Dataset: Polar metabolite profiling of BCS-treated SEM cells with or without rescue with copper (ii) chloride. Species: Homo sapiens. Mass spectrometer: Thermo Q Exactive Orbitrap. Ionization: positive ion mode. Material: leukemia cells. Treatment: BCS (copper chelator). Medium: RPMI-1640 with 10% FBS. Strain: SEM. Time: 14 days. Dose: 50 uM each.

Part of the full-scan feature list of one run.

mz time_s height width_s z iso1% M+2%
103.955 578 9.1e4 12 - - -
421.109 579 5.5e5 7 - - -
353.107 579 4.6e5 9 - - -
353.122 579 2.5e5 12 - - -
194.085 579 2.1e5 37 - - -
452.320 579 1.7e5 43 - - -
353.096 579 1.4e5 7 - - -
100.039 579 1.2e5 19 - - -
602.026 581 1.6e5 16 - - -
366.022 581 1.3e5 18 - - -
166.026 581 1.1e5 19 - - -
119.085 581 8.5e4 16 - - -
270.148 582 6.8e5 28 - - -
185.291 582 5.7e5 13 - - -
182.866 582 5.5e5 15 - - -
361.089 582 3.8e5 12 - - -
377.165 582 2.0e5 12 - - -
144.066 582 1.7e5 34 - - -
152.128 582 1.5e5 34 - - -
400.242 582 1.1e5 16 - - -
86.096 584 6.5e5 9 - - -
182.868 584 4.8e5 22 - - -
71.073 584 3.1e5 15 - - -
449.087 584 2.4e5 7 - - -
80.973 584 2.2e5 10 - - -
91.783 584 2.2e5 10 - - -
213.160 584 2.1e5 248 - - -
538.134 584 2.0e5 12 - - -
487.072 584 1.9e5 10 - - -
79.021 584 1.6e5 22 - - -
159.157 584 1.3e5 31 - - -
102.091 584 1.2e5 68 - - -
90.091 585 3.3e5 58 - - -
371.131 585 2.5e5 7 - - -
159.185 585 2.3e5 27 - - -
307.575 585 2.2e5 7 - - -
536.165 585 2.2e5 21 - - -
144.048 585 2.1e5 16 - - -
564.127 585 1.4e5 7 - - -
103.131 585 1.2e5 10 - - -
151.112 585 1.2e5 12 - - -
281.139 585 1.1e5 48 - - -
118.065 585 9.4e4 39 - - -
184.057 587 5.8e5 16 - - -
184.091 587 5.3e5 12 - - -
122.071 587 2.8e5 30 - - -
176.055 587 1.5e5 9 - - -
168.123 587 1.4e5 533 - - -
421.320 587 1.0e5 12 - - -
120.102 587 9.1e4 13 - - -
86.096 588 4.7e5 9 - - -
582.209 588 3.1e5 7 - - -
149.060 588 2.5e5 22 - - -
187.080 588 2.1e5 22 - - -
329.060 588 1.3e5 25 - - -
73.065 588 9.0e4 217 - - -
162.076 590 4.2e5 31 - - -
80.973 590 1.8e5 13 - - -
237.169 590 1.6e5 30 - - -
175.090 590 1.4e5 7 - - -
328.108 590 1.2e5 9 - - -
100.039 590 9.5e4 40 - - -
138.053 590 9.4e4 15 - - -
710.112 591 6.6e5 9 1 30 -
263.049 591 5.2e5 21 - - -
220.081 591 4.0e5 18 - - -
345.104 591 1.8e5 10 - - -
202.977 591 1.6e5 16 - - -
121.045 591 1.5e5 19 - - -
252.107 591 1.4e5 27 - - -
266.115 591 1.4e5 37 - - -
142.123 591 1.2e5 22 - - -
290.268 591 1.1e5 34 - - -
123.117 591 1.0e5 19 - - -
287.221 591 1.0e5 28 - - -
691.132 593 6.1e5 12 - - -
92.046 593 2.9e5 12 - - -
76.458 593 2.4e5 9 - - -
563.119 593 2.0e5 13 - - -
169.086 593 1.2e5 49 - - -
128.107 593 1.1e5 43 - - -
528.054 594 4.8e5 18 - - -
172.153 594 2.3e5 772 - - -
364.072 594 1.9e5 16 - - -
428.020 594 1.4e5 19 - - -
109.101 594 1.2e5 91 - - -
170.045 594 1.1e5 36 - - -
316.176 594 9.9e4 24 - - -
388.341 594 9.2e4 13 - - -
116.034 594 8.8e4 13 - - -
311.179 594 8.6e4 12 - - -
544.027 594 6.6e4 10 - - -
529.046 596 2.3e5 18 - - -
177.033 596 1.8e5 12 - - -
190.107 596 1.7e5 112 - - -
203.175 596 1.7e5 24 - - -
340.988 596 1.6e5 12 - - -
315.079 596 1.3e5 9 - - -
311.068 596 1.3e5 9 - - -
189.123 596 1.2e5 103 - - -
213.094 596 1.0e5 7 - - -
163.071 596 8.9e4 12 - - -
477.367 596 8.8e4 15 - - -
293.097 597 6.8e5 12 - - -
309.078 597 4.2e5 12 - - -
272.999 597 2.4e5 13 - - -
336.139 597 2.3e5 16 - - -
184.098 597 1.9e5 13 - - -
449.336 597 1.7e5 28 - - -
383.216 597 1.6e5 37 - - -
128.071 597 1.4e5 111 - - -
258.984 597 1.4e5 18 - - -
254.108 597 1.2e5 22 - - -
506.255 597 1.1e5 25 - - -
116.107 597 9.9e4 24 - - -
442.035 597 9.2e4 7 - - -
127.112 597 8.2e4 19 - - -
234.097 597 7.6e4 16 - - -
140.011 599 8.6e5 12 - - -
345.033 599 8.4e5 10 - - -
376.025 599 5.1e5 10 - - -
190.047 599 3.2e5 10 - - -
86.096 599 2.8e5 10 - - -
298.096 599 2.6e5 16 - - -
677.076 599 2.5e5 10 - - -
430.035 599 2.5e5 10 - - -
478.098 599 2.3e5 13 - - -
126.266 599 2.0e5 12 - - -
499.604 599 1.2e5 7 - - -
295.057 599 9.2e4 39 - - -
91.054 599 8.7e4 51 - - -
321.053 600 5.7e5 12 - - -
491.090 600 4.9e5 15 1 26 -
716.152 600 4.0e5 15 1 41 -
356.086 600 3.3e5 13 - - -
155.010 600 2.0e5 13 - - -
238.092 600 1.9e5 27 - - -
722.505 600 1.6e5 24 - - -
309.226 600 1.5e5 115 - - -
237.196 600 1.2e5 72 - - -
156.138 600 1.2e5 6 - - -
283.078 600 1.1e5 36 - - -
131.034 600 1.1e5 21 - - -
211.096 600 1.1e5 25 - - -
188.129 600 1.1e5 283 - - -
296.097 600 1.0e5 27 - - -
664.454 600 8.9e4 13 - - -
610.179 600 8.3e4 90 - - -
124.039 600 8.3e4 64 - - -
123.092 600 7.2e4 10 - - -
448.046 602 3.3e5 10 - - -
378.067 602 3.1e5 19 - - -
310.111 602 2.2e5 24 - - -
134.081 602 1.5e5 10 - - -
699.056 602 1.5e5 10 - - -
147.080 602 1.2e5 16 - - -
379.105 602 1.2e5 15 - - -
159.113 602 9.6e4 512 - - -
393.101 602 9.6e4 18 - - -
313.175 602 8.5e4 34 - - -
353.019 602 7.7e4 7 - - -
158.154 603 7.2e5 214 - - -
543.026 603 4.2e5 15 - - -
161.128 603 3.0e5 16 - - -
530.054 603 2.7e5 15 - - -
416.052 603 2.3e5 18 - - -
367.015 603 1.8e5 10 - - -
176.961 603 1.5e5 24 - - -
328.010 603 1.3e5 509 - - -
160.097 603 1.3e5 126 - - -
404.999 603 9.7e4 9 - - -
192.087 603 9.3e4 34 - - -
161.096 603 7.8e4 37 - - -
144.102 603 6.8e4 42 - - -
275.135 605 4.3e5 9 - - -
489.114 605 3.8e5 10 - - -
102.055 605 3.7e5 60 - - -
272.980 605 2.3e5 13 - - -
193.143 605 2.0e5 755 - - -
175.090 605 1.1e5 508 - - -
303.081 605 1.1e5 15 - - -
171.076 605 9.5e4 28 - - -
184.093 605 9.0e4 12 - - -
168.011 605 8.9e4 67 - - -
106.086 605 7.4e4 33 - - -
253.179 605 6.9e4 36 - - -
205.082 606 4.4e5 10 - - -
250.998 606 4.0e5 21 - - -
276.118 606 2.8e5 22 - - -
216.985 606 1.5e5 15 - - -
399.109 606 1.4e5 9 - - -
289.102 606 1.0e5 15 - - -
142.050 606 8.5e4 42 - - -
178.123 606 8.0e4 59 - - -
219.098 606 7.6e4 21 - - -
932.095 606 7.5e4 9 - - -
75.055 606 7.2e4 136 - - -
120.065 608 8.2e5 16 - - -
245.113 608 7.0e5 13 1 12 -
320.108 608 6.1e5 10 - - -
